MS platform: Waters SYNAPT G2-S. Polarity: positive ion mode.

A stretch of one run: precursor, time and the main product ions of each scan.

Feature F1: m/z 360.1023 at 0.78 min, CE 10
Moderate, 10 to 40% at m/z 106.9665 131.9742 137.9428 163.0807 193.0507 284.9189 311.3345 332.1450.
Intense, over 40% at m/z 345.0338 360.1021.

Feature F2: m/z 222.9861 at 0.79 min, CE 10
Intense, over 40% at m/z 70.7121 91.4515 95.0605 131.1721 148.9366.

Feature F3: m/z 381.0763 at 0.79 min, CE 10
Faint, up to 10% at m/z 54.0063 190.7807 203.0969 305.1227 305.9524.
Moderate, 10 to 40% at m/z 100.9629 197.0185 197.9582 216.9729 243.9660 247.9050 267.9916 273.3293 341.0522 356.9008 363.0402 365.0785.
Intense, over 40% at m/z 231.0273 381.0723 381.0797.

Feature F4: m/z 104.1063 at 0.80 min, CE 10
Intense, over 40% at m/z 57.4105 60.6856 63.4767 71.5924 76.0241 104.1044.

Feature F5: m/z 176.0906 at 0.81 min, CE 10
Moderate, 10 to 40% at m/z 72.9387 103.8790.
Intense, over 40% at m/z 120.9520 131.0833 140.0737.

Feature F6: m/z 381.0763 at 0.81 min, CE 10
Faint, up to 10% at m/z 125.9148 231.0636 237.7940 361.8502.
Moderate, 10 to 40% at m/z 185.0188 222.0005 232.0152 234.9850 263.9691 274.0326 354.9987 363.0649 365.1083 366.0231.
Intense, over 40% at m/z 381.0747.

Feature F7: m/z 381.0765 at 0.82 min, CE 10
Faint, up to 10% at m/z 101.0200 107.8827 142.0750 203.0300 221.7627 285.2036 349.9261 367.0142.
Moderate, 10 to 40% at m/z 104.1075 124.0218 156.9586 264.0179 295.2973.
Intense, over 40% at m/z 381.0786.

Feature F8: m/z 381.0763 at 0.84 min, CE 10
Moderate, 10 to 40% at m/z 57.0747 72.0956 98.9745 103.8734 117.9817 205.1123 377.3355.
Intense, over 40% at m/z 151.9081 206.9934 213.0126 336.9711 381.0749.

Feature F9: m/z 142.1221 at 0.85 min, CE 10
Moderate, 10 to 40% at m/z 83.0725 94.0662 97.9682 125.1139.
Intense, over 40% at m/z 96.0803 142.1205.

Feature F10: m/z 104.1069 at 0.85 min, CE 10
Intense, over 40% at m/z 72.9946.

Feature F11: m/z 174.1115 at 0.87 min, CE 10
Faint, up to 10% at m/z 83.9906 104.1028.
Moderate, 10 to 40% at m/z 84.0802 128.1065.
Intense, over 40% at m/z 174.1102.

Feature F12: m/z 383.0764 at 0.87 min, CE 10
Moderate, 10 to 40% at m/z 66.9881 69.8906 84.8756 264.0428 284.9926 319.2820 344.1457 374.2011.
Intense, over 40% at m/z 341.8643 383.0768.

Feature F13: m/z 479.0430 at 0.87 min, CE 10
Faint, up to 10% at m/z 178.0998 210.9255 219.0660 256.9709 278.8872 299.9761 318.8916 385.0757 410.1604 419.7372.
Moderate, 10 to 40% at m/z 118.9189 226.9609 244.0195 256.8585 256.9630 256.9770 260.9411 298.9673 316.9865 317.9868 317.9982 318.9947 319.9891 428.9928.
Intense, over 40% at m/z 136.9299 196.9522 298.9820 479.0456.

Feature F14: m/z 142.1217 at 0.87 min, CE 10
Intense, over 40% at m/z 60.0769 79.8929 97.0830 123.1576 142.1206.

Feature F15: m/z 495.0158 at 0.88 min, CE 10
Faint, up to 10% at m/z 163.8184 196.9294 224.9215 228.9809 269.3002 274.7567 313.9613 347.2754.
Moderate, 10 to 40% at m/z 152.9064 171.9675 226.9247 257.9962 277.0000 277.8341 278.0011 288.9991 296.9391 309.0060 314.9555 316.9557 327.9545 334.9665 377.8625 384.1328 402.3867 449.1722.
Intense, over 40% at m/z 212.9241 272.9441.

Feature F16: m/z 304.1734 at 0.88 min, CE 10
Moderate, 10 to 40% at m/z 52.9301 83.9648 181.9735 185.8231 213.0077.
Intense, over 40% at m/z 186.0406 240.1319 304.1727.

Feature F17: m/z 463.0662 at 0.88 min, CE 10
Faint, up to 10% at m/z 94.9424 100.0799 169.0127 177.1353 207.9626 211.9228 249.7423 311.9208 347.7600 401.4330.
Moderate, 10 to 40% at m/z 162.9622 181.9710 181.9769 192.9749 196.2371 210.9810 211.9827 240.9895 247.0460 252.9958 283.9472 301.0073 302.0133 303.0100 321.0730.
Intense, over 40% at m/z 180.9745 282.9957 301.0125.

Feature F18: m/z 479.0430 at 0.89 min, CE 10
Moderate, 10 to 40% at m/z 68.9645 110.9713 111.0771 122.9769 133.0057 196.9475 210.9618 227.9665 229.9006 260.9411 268.9669 320.9651 321.3607 322.9595 324.0369 398.1798 416.4733 438.8480.
Intense, over 40% at m/z 136.9303 196.9571 316.9849 383.7571 479.0408.

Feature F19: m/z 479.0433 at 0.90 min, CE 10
Moderate, 10 to 40% at m/z 182.9051 196.9487 318.9893 337.1483 382.8406 419.3564 441.5389.
Intense, over 40% at m/z 136.9311 300.8093 380.9845 479.0432.

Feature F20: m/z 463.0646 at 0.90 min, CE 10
Moderate, 10 to 40% at m/z 77.0175 130.8345 143.0190 182.1384 182.9713 185.9575 213.9825 222.9327 225.8759 240.9928 245.0483 256.9777 294.9141 301.0247 366.9902 386.9199 399.7659 421.7747 437.4442.
Intense, over 40% at m/z 180.9724.

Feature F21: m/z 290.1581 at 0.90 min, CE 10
Moderate, 10 to 40% at m/z 82.0776 182.1471 220.0185.
Intense, over 40% at m/z 71.9928 86.0616 152.9004 160.0612 172.9928 212.8607 231.8690 232.8652 243.9432 290.1596.

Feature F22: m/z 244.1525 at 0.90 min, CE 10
Moderate, 10 to 40% at m/z 89.0257 89.8669 132.9150 134.8926 177.0979.
Intense, over 40% at m/z 186.1146 244.1542.

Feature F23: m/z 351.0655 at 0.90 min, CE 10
Moderate, 10 to 40% at m/z 118.9482 125.1653 240.7554.
Intense, over 40% at m/z 59.0611 112.9530 208.9731 284.8296 291.8222 292.8881 314.8690 332.8765 351.0625.

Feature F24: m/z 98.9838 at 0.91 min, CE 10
Intense, over 40% at m/z 67.3603 69.7381.

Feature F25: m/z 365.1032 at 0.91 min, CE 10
Moderate, 10 to 40% at m/z 93.8693 185.0435 192.0787 198.8845 209.1003 247.9274 307.8274 354.8754 360.6997.
Intense, over 40% at m/z 365.0997.

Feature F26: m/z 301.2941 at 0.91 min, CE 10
Moderate, 10 to 40% at m/z 65.9798 86.0487 112.1098 112.1128 124.1138 129.1354 130.1431 182.9063 182.9121 185.1623 202.9168 218.9242 227.2071 261.8674.
Intense, over 40% at m/z 200.9204 215.8743 301.2955.

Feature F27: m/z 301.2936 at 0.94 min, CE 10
Moderate, 10 to 40% at m/z 176.0125 182.9295 189.9902 203.2263 215.8657 274.2468.
Intense, over 40% at m/z 219.9279 236.9436.

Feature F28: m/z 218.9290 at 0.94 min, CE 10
Intense, over 40% at m/z 71.0840 75.3637 85.3892 88.6663 88.9474 136.9283 189.4533.

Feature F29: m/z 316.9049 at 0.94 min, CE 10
Moderate, 10 to 40% at m/z 86.9838 110.9105 285.9941.
Intense, over 40% at m/z 182.9092 218.9308.

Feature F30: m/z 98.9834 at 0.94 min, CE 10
Intense, over 40% at m/z 64.4880 67.7666 70.4536.

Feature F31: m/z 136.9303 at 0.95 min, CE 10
Intense, over 40% at m/z 62.3365 81.4266 94.9715 120.0413 123.4658.

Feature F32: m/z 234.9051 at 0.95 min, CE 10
Moderate, 10 to 40% at m/z 80.8897 197.9286 214.8973.
Intense, over 40% at m/z 153.9129.

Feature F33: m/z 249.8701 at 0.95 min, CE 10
Intense, over 40% at m/z 125.0504 134.8927 136.9292 159.8568 171.0003.

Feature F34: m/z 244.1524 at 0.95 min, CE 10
Moderate, 10 to 40% at m/z 67.0775 72.8942 157.9966 173.0137 235.8889.
Intense, over 40% at m/z 98.9839.

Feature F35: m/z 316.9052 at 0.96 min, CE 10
Moderate, 10 to 40% at m/z 55.9167 57.0830 99.9270 126.9639 229.8313.
Intense, over 40% at m/z 223.8185 258.8394 306.1276.

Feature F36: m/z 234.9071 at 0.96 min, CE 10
Intense, over 40% at m/z 90.9579 132.0644 136.8912 152.9046 183.9199 218.9306.

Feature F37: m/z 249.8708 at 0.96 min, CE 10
Intense, over 40% at m/z 56.8348 67.8644 71.6712 90.4331 133.8540 151.4730 155.5753 191.3331 226.6253.

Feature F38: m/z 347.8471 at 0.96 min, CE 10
Moderate, 10 to 40% at m/z 280.2906 289.2520.
Intense, over 40% at m/z 206.0195 249.8746 267.8784.

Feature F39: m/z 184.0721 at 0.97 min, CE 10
Moderate, 10 to 40% at m/z 51.0123.
Intense, over 40% at m/z 63.9527 124.9978 184.0707.

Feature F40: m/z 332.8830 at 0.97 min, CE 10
Intense, over 40% at m/z 70.0975 102.9412 104.0483 188.9710 193.8041 214.8582 220.9284 256.1096 258.8737 261.1469.

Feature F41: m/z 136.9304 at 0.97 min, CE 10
Intense, over 40% at m/z 82.7403 89.3973 132.3965.

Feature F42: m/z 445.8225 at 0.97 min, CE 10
Faint, up to 10% at m/z 117.9996 183.9437 205.1985 250.8731 261.0719 319.3327 336.8050 376.1108 379.7938.
Moderate, 10 to 40% at m/z 152.0551 169.9041 231.8635 237.9290 334.6716 341.0156 347.8499 348.8431.
Intense, over 40% at m/z 249.8724.

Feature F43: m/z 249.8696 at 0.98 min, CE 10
Intense, over 40% at m/z 66.9505 86.0568 136.9299 138.9638 205.8736.

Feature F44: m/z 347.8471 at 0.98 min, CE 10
Moderate, 10 to 40% at m/z 51.0060 58.0148 249.8672 249.8835 296.6844 334.8106.
Intense, over 40% at m/z 249.8740.

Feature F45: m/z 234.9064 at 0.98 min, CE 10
Intense, over 40% at m/z 94.1324 125.0627 134.8875 150.9172 152.9018.

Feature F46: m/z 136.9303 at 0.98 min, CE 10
Intense, over 40% at m/z 52.4133 74.6775 75.9498 80.9959 85.3950 90.2444 114.2197 133.3862.

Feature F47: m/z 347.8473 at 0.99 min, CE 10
Moderate, 10 to 40% at m/z 100.0099 100.0231 138.0622 158.1942 231.8616 265.8963 294.8954.
Intense, over 40% at m/z 250.8811.

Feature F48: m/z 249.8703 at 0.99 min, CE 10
Moderate, 10 to 40% at m/z 76.8917 108.0009.
Intense, over 40% at m/z 167.9135 230.8295.

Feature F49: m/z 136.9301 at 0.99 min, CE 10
Moderate, 10 to 40% at m/z 71.0359 97.0554 97.9964 122.9964 129.1233.
Intense, over 40% at m/z 95.0677.

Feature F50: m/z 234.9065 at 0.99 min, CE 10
Moderate, 10 to 40% at m/z 70.9667 82.9773 91.0080 152.9032 153.9103 155.8998 175.9163.
Intense, over 40% at m/z 132.0675 151.9063.

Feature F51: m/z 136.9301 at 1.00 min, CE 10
Faint, up to 10% at m/z 62.6067 68.4140 91.3366 116.6715.
Intense, over 40% at m/z 69.1154.
